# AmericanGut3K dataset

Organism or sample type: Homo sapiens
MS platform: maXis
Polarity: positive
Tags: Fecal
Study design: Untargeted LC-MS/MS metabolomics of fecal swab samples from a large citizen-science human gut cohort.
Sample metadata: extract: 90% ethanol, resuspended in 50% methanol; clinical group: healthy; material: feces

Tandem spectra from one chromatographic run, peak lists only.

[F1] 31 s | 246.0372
peak_mz: [85.0822,112.0713,133.0331,138.0597,144.9781,153.0554,169.0662,173.1347,175.0412,175.1064,216.9718,226.0641,227.0895,229.1770,244.1155,246.0385]
abundance: [8,6,4,5,8,6,8,8,5,8,7,8,6,5,5,100]

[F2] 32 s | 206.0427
peak_mz: [81.0359,84.0458,85.0858,131.0563,142.9782,144.0002,145.0449,146.0152,147.0264,148.0613,152.0719,158.0228,162.0529,162.0866,181.0309,183.0191,204.1217,206.0449]
abundance: [11,8,14,19,8,12,8,6,5,18,8,11,100,13,8,11,9,6]

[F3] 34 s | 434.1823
peak_mz: [118.0650,159.0605,169.0957,173.0447,179.0717,192.0572,212.0903,240.1739,246.0374,246.0566,256.0086,266.8636,272.1367,304.3484,308.2018,323.1507,325.9755,331.9539,337.2442,392.1766,414.1244,434.1879]
abundance: [12,16,24,8,9,9,9,8,8,9,9,11,9,10,9,9,8,10,15,11,8,100]

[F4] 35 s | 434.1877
peak_mz: [127.0876,129.9791,169.1066,173.0751,193.9654,195.0346,201.0705,207.9794,210.0892,217.0405,289.1696,297.0646,323.1549,324.1565,347.1924,383.0734,389.1657,392.1787,413.6861,415.1364,425.0671,434.1904]
abundance: [4,4,10,6,4,4,8,4,4,4,5,6,5,5,4,5,4,6,5,4,4,100]

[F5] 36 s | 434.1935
peak_mz: [112.0103,114.0525,127.0864,144.0073,152.1135,157.0272,169.0955,175.1190,179.0313,201.0715,209.0055,212.1208,240.1698,242.1175,246.1334,256.0107,257.1522,323.1543,374.1654,392.1745,394.1692,434.1904]
abundance: [5,4,5,6,5,6,20,5,5,19,6,4,8,5,6,5,6,10,5,5,5,100]

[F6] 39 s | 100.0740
peak_mz: [82.0655,88.0218,95.0118,100.0752]
abundance: [9,11,24,100]

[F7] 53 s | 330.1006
peak_mz: [115.0891,136.0769,142.0765,149.1281,163.0112,179.0130,185.9811,190.0068,193.0842,208.0929,219.0114,223.0115,223.0430,224.0461,229.0662,231.0925,240.0592,288.0327,300.9556,308.0119,313.2409,330.0991]
abundance: [9,9,12,11,14,9,11,10,13,8,10,17,100,15,11,8,10,8,10,11,10,9]

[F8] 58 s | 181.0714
peak_mz: [84.9603,102.9995,138.0577,141.9566,159.9620,162.1253,163.0636,181.0695]
abundance: [8,7,6,10,7,6,6,100]

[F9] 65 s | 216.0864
peak_mz: [112.0482,122.0255,159.0314,165.0070,167.9803,176.9792]
abundance: [90,86,79,86,100,93]

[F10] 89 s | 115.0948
peak_mz: [74.9380]
abundance: [100]

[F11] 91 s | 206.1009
peak_mz: [117.0553,118.0646,132.0824,140.0482,144.0837,145.0849,146.0604,147.0666,148.0697,159.0263,159.0935,160.0784,165.1112,170.0660,171.0634,178.9492,186.9288,188.0697,189.0744]
abundance: [5,15,9,6,21,5,55,13,6,5,15,5,6,6,5,5,6,100,10]

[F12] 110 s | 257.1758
peak_mz: [89.0595,133.0854,177.1120,239.1488,240.1511]
abundance: [22,20,6,100,9]

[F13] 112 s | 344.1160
peak_mz: [86.8799,135.9968,149.0100,166.0750,176.0243,177.0036,181.0722,190.0630,193.0348,196.0497,205.0911,206.1004,218.9189,237.0575,260.0928,265.1080,280.0997,285.2469,295.1230,302.9035,310.1209,326.0997]
abundance: [14,8,9,7,7,10,10,7,11,7,9,12,9,100,7,8,8,8,8,7,7,16]

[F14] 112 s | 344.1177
peak_mz: [162.0687,163.0908,167.0621,175.0795,176.0827,181.0121,181.0780,194.0401,194.0762,204.0256,205.0847,220.0230,222.0365,224.0281,225.0587,232.1392,237.0598,238.0559,262.8940,309.0503,326.1060,327.2008]
abundance: [9,6,7,9,6,6,16,18,7,8,11,8,7,7,11,7,100,8,6,6,17,6]

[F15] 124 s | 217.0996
peak_mz: [86.0938,116.9720,117.0676,144.0428,144.0819,145.0661,145.0826,151.1430,171.0296,173.1052,192.0349,193.0482,217.1023]
abundance: [5,10,6,6,100,7,17,7,8,6,5,14,78]

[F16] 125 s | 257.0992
peak_mz: [82.0660,89.0605,121.0585,123.9856,136.0603,152.9606,178.0824,197.1185,212.1637,232.9789,239.1427,246.9271,255.0749,257.0988]
abundance: [7,16,5,7,6,8,5,5,5,4,6,5,4,100]

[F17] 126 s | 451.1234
peak_mz: [141.0818,142.9379,144.9379,153.0872,161.0739,177.0447,182.0695,216.1255,228.9974,235.1436,255.9789,271.1446,307.1237,318.1780,331.1730,332.1782,339.2012,347.1189,362.1830,432.1718,448.0871,451.1216]
abundance: [3,4,5,4,4,3,4,3,3,3,4,3,5,4,4,3,4,4,4,3,4,100]

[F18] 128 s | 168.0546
peak_mz: [84.9589,95.0272,126.0447,139.0504,139.9799,140.9978,143.9261,143.9700,143.9917,163.0303,168.0573]
abundance: [12,8,35,16,6,6,5,6,15,8,100]

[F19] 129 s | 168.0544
peak_mz: [84.9611,100.0313,100.0752,107.0830,115.0048,117.0381,122.0408,122.9740,124.0725,125.9845,135.0482,135.9462,136.1236,139.0509,146.0400,147.0344,148.0566,151.0952,162.0086,163.0261,168.0549]
abundance: [8,5,5,2,2,7,2,2,4,3,15,3,3,12,9,3,30,3,7,4,100]

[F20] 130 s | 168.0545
peak_mz: [84.9593,102.9672,113.0411,121.9638,122.0393,125.9857,126.0396,131.0002,132.0822,135.0475,139.0521,139.9986,140.0613,143.9962,144.9960,145.0537,148.0568,155.0455,168.0542]
abundance: [30,6,6,4,6,7,5,5,5,6,12,3,7,5,3,6,11,6,100]

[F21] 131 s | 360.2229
peak_mz: [87.0441,98.0685,102.0869,113.0640,116.0693,131.0701,150.1261,157.0950,175.0923,177.0670,185.0759,219.1181,281.1258,296.0528,307.1757,320.8654,323.1696,330.0980,334.2023,341.1855,349.2246,360.2176]
abundance: [100,9,11,9,10,46,9,10,10,13,10,15,10,11,56,12,10,11,8,11,8,9]

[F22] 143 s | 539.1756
peak_mz: [177.1086,221.1212,243.1269,273.0079,290.0436,303.2117,311.1497,318.9571,344.2321,374.1547,395.1054,419.2254,425.2180,437.2345,438.2320,439.2411,440.1080,497.1935,532.3137,533.7562,537.1711,539.1725]
abundance: [4,3,3,2,3,3,3,3,3,3,3,13,2,7,3,5,3,3,2,3,4,100]

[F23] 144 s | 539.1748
peak_mz: [125.0003,133.0927,142.9353,169.0317,192.9845,218.9516,243.1184,263.0751,264.0497,317.1624,318.0015,413.1404,419.2234,420.2311,437.2349,438.2530,439.2401,457.1867,480.1166,496.8806,537.2005,539.1740]
abundance: [2,2,2,4,2,2,4,3,3,3,2,2,14,3,9,2,7,2,2,2,3,100]

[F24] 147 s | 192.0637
peak_mz: [103.0375,126.0564,128.0439,132.0447,139.9832,142.9516,146.0596,147.0592,151.0394,151.0939,167.9720,169.9792,174.0537,181.0810]
abundance: [4,4,3,3,4,5,100,4,4,4,10,4,19,5]

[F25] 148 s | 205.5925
peak_mz: [83.0422,84.0808,112.9423,117.0388,119.0012,126.0458,133.0164,139.0501,145.0163,148.0592,161.0644,163.0266,181.0056,181.0367,183.0433,183.0777,185.0785,189.0189,189.0431,190.0452,191.0158,200.0218]
abundance: [8,5,5,5,5,19,5,20,17,8,100,23,5,27,5,78,10,8,12,6,5,5]

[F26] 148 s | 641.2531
peak_mz: [89.0585,133.0851,156.0106,177.1112,271.0325,283.1752,371.2260,372.2315]
abundance: [14,23,12,14,11,4,100,14]

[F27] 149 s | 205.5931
peak_mz: [85.0537,93.0571,108.0394,119.0016,120.0800,122.0417,135.0482,139.0496,144.9957,145.0157,148.0568,152.0582,153.9765,160.0537,161.0656,163.0292,165.0075,181.0382,182.7977,183.0775,189.0394,194.0237]
abundance: [9,5,5,11,5,7,6,18,4,20,13,15,13,5,82,18,5,8,8,100,7,5]

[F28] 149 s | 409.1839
peak_mz: [349.1836,407.1886,409.1868]
abundance: [12,100,9]

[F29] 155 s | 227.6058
peak_mz: [120.0461,135.1188,139.0528,145.0163,161.0131,161.0654,163.0271,174.0775,176.0820,181.0314,183.0771,189.0430,191.2342,193.0219,195.0470,205.0599,205.0916,206.0919,207.0520,208.0557,225.0643]
abundance: [4,4,23,18,5,61,37,6,4,9,73,17,4,4,4,6,100,7,34,4,10]

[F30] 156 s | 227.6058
peak_mz: [121.0981,139.0509,140.0558,145.0191,148.0591,151.0616,161.0649,163.0302,174.0729,178.9095,181.0383,183.0779,184.0789,186.9521,189.0444,195.0514,196.0818,205.0917,207.0542,214.0264,215.0547,225.0633]
abundance: [14,24,8,38,16,7,65,30,8,11,12,61,12,7,17,7,9,100,59,8,8,8]

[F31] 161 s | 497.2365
peak_mz: [249.1144,495.1861,495.2415,497.2401]
abundance: [4,4,93,100]

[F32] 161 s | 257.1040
peak_mz: [125.0250,126.0315,130.0687,137.0644,139.0488,141.0513,147.0360,148.0393,149.9361,154.9409,160.9743,174.0732,178.9976,179.1116,179.9923,205.0121,226.0887,232.0167,240.1950,249.0466,251.0351,257.1013]
abundance: [18,15,9,10,9,9,62,11,10,10,11,11,17,9,9,28,15,13,12,15,10,100]

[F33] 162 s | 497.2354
peak_mz: [437.2349,495.2413,497.2355]
abundance: [5,100,57]

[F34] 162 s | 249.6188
peak_mz: [128.0612,139.0518,145.0172,148.0554,161.0637,163.0272,167.0037,174.0705,181.0365,182.1990,183.0773,189.0426,196.0858,205.0916,207.0539,225.0670,227.1045,228.1043,229.1944,231.0543,233.0680,248.0316]
abundance: [6,9,15,10,46,32,4,17,19,4,29,14,9,42,46,5,100,5,4,7,49,5]

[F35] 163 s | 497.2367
peak_mz: [437.2357,495.2408,497.2387]
abundance: [12,100,17]

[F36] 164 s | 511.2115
peak_mz: [86.0616,140.1132,183.1128,197.1165,207.0518,328.3971,391.9678,451.2131,452.2168,509.2213,511.2143]
abundance: [3,3,4,3,3,4,3,15,4,100,30]

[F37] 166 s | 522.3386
peak_mz: [87.0435,89.0591,133.0855,134.0892,177.1120,221.1384,265.1643,309.1907,503.3064,504.3105,505.3123,520.3329,522.3370]
abundance: [3,47,50,3,22,7,4,3,100,24,5,95,5]

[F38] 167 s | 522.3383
peak_mz: [87.0433,89.0591,133.0855,134.0889,177.1120,221.1380,265.1645,309.1903,459.2802,503.3062,504.3099,505.3120,520.3329,522.3389]
abundance: [4,53,53,3,23,8,4,3,3,100,23,5,92,6]

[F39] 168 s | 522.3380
peak_mz: [87.0439,89.0591,133.0854,134.0885,177.1118,221.1384,265.1643,503.3065,504.3103,505.3112,520.3332,522.3383]
abundance: [4,45,50,3,24,8,4,100,23,5,94,5]

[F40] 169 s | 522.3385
peak_mz: [87.0431,89.0591,133.0855,134.0895,177.1117,221.1377,265.1641,503.3062,504.3096,505.3120,520.3331,522.3370]
abundance: [3,47,49,3,23,6,4,100,22,5,88,4]

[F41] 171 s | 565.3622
peak_mz: [87.0434,89.0592,133.0855,177.1117,221.1372,265.1646,309.1896,547.3323,548.3360,549.3379,565.3614]
abundance: [4,42,46,22,6,5,3,100,28,6,43]

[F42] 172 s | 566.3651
peak_mz: [89.0590,133.0854,177.1117,221.1380,265.1639,547.3325,548.3362,549.3381,564.3595,566.3646]
abundance: [30,33,14,5,3,67,17,4,100,6]

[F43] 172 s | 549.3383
peak_mz: [87.0428,89.0591,90.0629,131.0705,133.0854,134.0891,175.0979,177.1117,178.1151,221.1378,265.1636,283.1749,309.1917,327.2018,353.2173,459.2819,503.3069,547.3326,549.3382]
abundance: [6,70,3,4,85,5,3,46,4,16,9,4,6,4,4,4,5,100,7]

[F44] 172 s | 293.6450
peak_mz: [89.0598,133.0850,139.0526,145.0171,161.0639,163.0285,174.0754,183.0775,189.0449,196.0861,205.0922,207.0551,208.0533,218.0970,227.1023,233.0670,240.1147,249.1182,251.0809,271.1293,272.1316,277.0966]
abundance: [6,10,7,21,28,26,17,21,45,24,15,44,9,13,16,29,9,21,35,100,8,61]

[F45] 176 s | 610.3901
peak_mz: [89.0591,133.0854,177.1116,591.3586,592.3607,608.3848,610.3909]
abundance: [23,26,11,45,13,100,6]

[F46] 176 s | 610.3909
peak_mz: [89.0590,133.0854,177.1118,221.1385,591.3585,592.3616,593.3640,608.3854,610.3911]
abundance: [24,27,13,4,49,14,3,100,7]

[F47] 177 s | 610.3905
peak_mz: [89.0590,133.0854,177.1120,221.1381,591.3583,592.3621,608.3854,610.3907]
abundance: [21,22,11,3,46,13,100,7]

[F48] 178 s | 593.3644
peak_mz: [87.0427,89.0587,131.0698,133.0854,134.0891,175.0976,177.1120,178.1154,221.1386,265.1630,309.1888,327.1994,353.2150,397.2436,441.2700,503.3039,547.3339,591.3583,593.3673]
abundance: [8,54,5,68,5,5,42,3,15,7,6,4,5,4,3,4,4,100,6]

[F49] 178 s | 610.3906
peak_mz: [89.0590,133.0855,177.1116,221.1373,591.3593,592.3626,608.3853,610.3885]
abundance: [30,31,11,3,46,10,100,6]

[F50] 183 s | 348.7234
peak_mz: [80.0534,89.0592,90.0632,102.0679,107.0697,124.0793,131.0705,133.0856,134.0879,144.0762,146.0936,155.0989,168.1073,177.1122,178.1169,199.1256,221.1394,265.1628,340.2098,340.7133]
abundance: [10,100,3,7,3,9,3,67,4,4,4,15,4,40,3,15,20,6,12,6]

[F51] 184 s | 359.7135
peak_mz: [87.0427,89.0590,90.0629,102.0680,133.0853,134.0901,144.0774,155.0987,166.0914,177.1120,188.1039,207.0548,210.1171,221.1378,232.1317,254.1429,283.1732,337.1689,340.7163,341.2104,351.2020,351.7043]
abundance: [6,100,9,7,77,12,28,11,38,34,30,8,18,14,20,10,6,8,15,6,34,6]

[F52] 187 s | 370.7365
peak_mz: [80.0539,87.0423,89.0587,90.0635,102.0661,124.0805,131.0689,133.0851,134.0871,146.0936,155.0994,164.1064,175.0987,177.1108,199.1260,221.1380,243.1542,265.1635,309.1934,362.2222,362.7249,369.1818]
abundance: [8,8,100,5,5,8,5,80,5,8,29,7,4,50,22,26,9,4,5,16,7,15]

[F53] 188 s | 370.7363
peak_mz: [80.0544,87.0428,89.0588,90.0620,102.0675,107.0702,124.0806,131.0694,133.0855,134.0879,144.0764,146.0945,155.0988,166.0899,177.1119,199.1255,221.1392,243.1525,265.1652,309.1891,362.2228,362.7264]
abundance: [8,7,100,4,13,4,13,4,96,5,6,6,25,5,73,25,27,12,6,5,20,9]

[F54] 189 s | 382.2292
peak_mz: [80.0530,89.0589,133.0847,134.0918,144.0770,155.0992,166.0894,177.1126,178.1134,188.1027,189.0391,199.1225,207.0538,210.1152,221.1380,232.1308,233.0716,254.1418,359.1820,363.2249,373.2142,373.7128]
abundance: [6,100,98,6,36,8,32,36,6,39,5,7,6,20,8,21,5,9,7,8,36,18]

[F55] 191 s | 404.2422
peak_mz: [80.0544,89.0591,133.0854,134.0897,144.0766,155.0999,166.0895,177.1135,178.1173,188.1029,189.0428,199.1274,210.1165,221.1378,232.1322,254.1419,381.6961,384.7383,385.2390,393.2574,395.2281,395.7276]
abundance: [6,100,71,11,32,8,48,37,10,28,6,8,24,15,17,12,5,18,10,8,39,13]

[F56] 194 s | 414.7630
peak_mz: [80.0538,87.0427,89.0590,102.0663,124.0818,131.0684,133.0851,134.0888,144.0775,155.0989,175.0956,177.1116,178.1172,188.1024,199.1247,221.1381,243.1530,265.1646,353.2151,406.2494,406.7547,413.2086]
abundance: [5,9,100,7,10,6,84,6,5,20,6,54,6,6,22,26,9,7,3,15,3,9]

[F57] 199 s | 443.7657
peak_mz: [87.0453,89.0583,103.0373,131.0682,133.0853,155.0985,177.1097,191.0904,199.1263,207.1215,210.1188,221.1411,243.1516,265.1648,279.1315,299.0998,397.2346,428.2620,428.7630,436.7702,437.2462,442.2114]
abundance: [16,64,9,13,100,24,39,11,17,9,11,17,16,30,7,9,7,30,7,7,7,9]

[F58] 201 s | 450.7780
peak_mz: [80.0530,87.0426,89.0592,91.0759,102.0670,103.0375,113.0597,117.0892,124.0803,131.0692,133.0853,134.0880,146.0944,147.0634,155.0992,164.1047,175.0970,177.1106,199.1258,221.1357,265.1630,449.2752]
abundance: [8,15,100,4,15,7,5,4,11,6,81,11,6,4,14,10,8,49,9,15,4,5]

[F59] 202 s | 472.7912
peak_mz: [80.0540,87.0428,89.0591,102.0672,103.0377,107.0669,117.0887,124.0799,131.0708,133.0849,146.0943,155.1007,164.1060,177.1115,178.1175,199.1239,221.1388,239.1548,243.1572,265.1685,266.1622,447.0987]
abundance: [13,8,87,11,6,5,5,18,4,100,6,27,6,63,8,11,23,4,11,5,5,4]

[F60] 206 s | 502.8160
peak_mz: [80.0550,87.0425,89.0585,102.0676,124.0809,131.0704,133.0856,144.0772,146.0948,155.0989,166.0887,175.0936,177.1114,199.1266,221.1373,222.1393,243.1523,265.1651,309.1912,494.3010,501.2596,502.8171]
abundance: [9,14,85,8,9,7,100,5,7,15,7,8,54,20,41,6,16,12,7,16,13,11]

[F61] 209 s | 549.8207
peak_mz: [87.0420,89.0588,90.0617,131.0718,133.0858,134.0877,144.0749,155.1010,168.1081,177.1123,188.1020,199.1250,210.1151,221.1400,232.1302,243.1548,265.1631,397.2475,538.3249,546.8458,547.3489,547.8376]
abundance: [9,86,9,8,100,10,7,15,7,40,17,19,7,36,9,17,10,6,7,9,9,6]

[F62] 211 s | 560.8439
peak_mz: [80.0533,87.0424,89.0594,102.0662,103.0409,117.0919,124.0809,133.0845,134.0902,155.0981,159.1042,177.1133,178.1145,199.1267,221.1373,243.1511,265.1634,309.1921,553.8356,554.3295,557.8308,558.8456]
abundance: [9,18,100,10,6,9,13,73,8,19,6,52,10,15,32,9,12,6,7,6,10,6]

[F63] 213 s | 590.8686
peak_mz: [87.0428,89.0595,124.0835,131.0699,133.0852,134.0886,144.0738,155.1010,175.0937,177.1124,188.1034,199.1276,210.1200,221.1375,243.1528,265.1633,287.1764,295.6902,296.1874,582.3544,589.3106,590.8679]
abundance: [8,80,7,6,100,8,8,7,6,50,8,11,6,32,22,15,6,6,6,10,11,21]
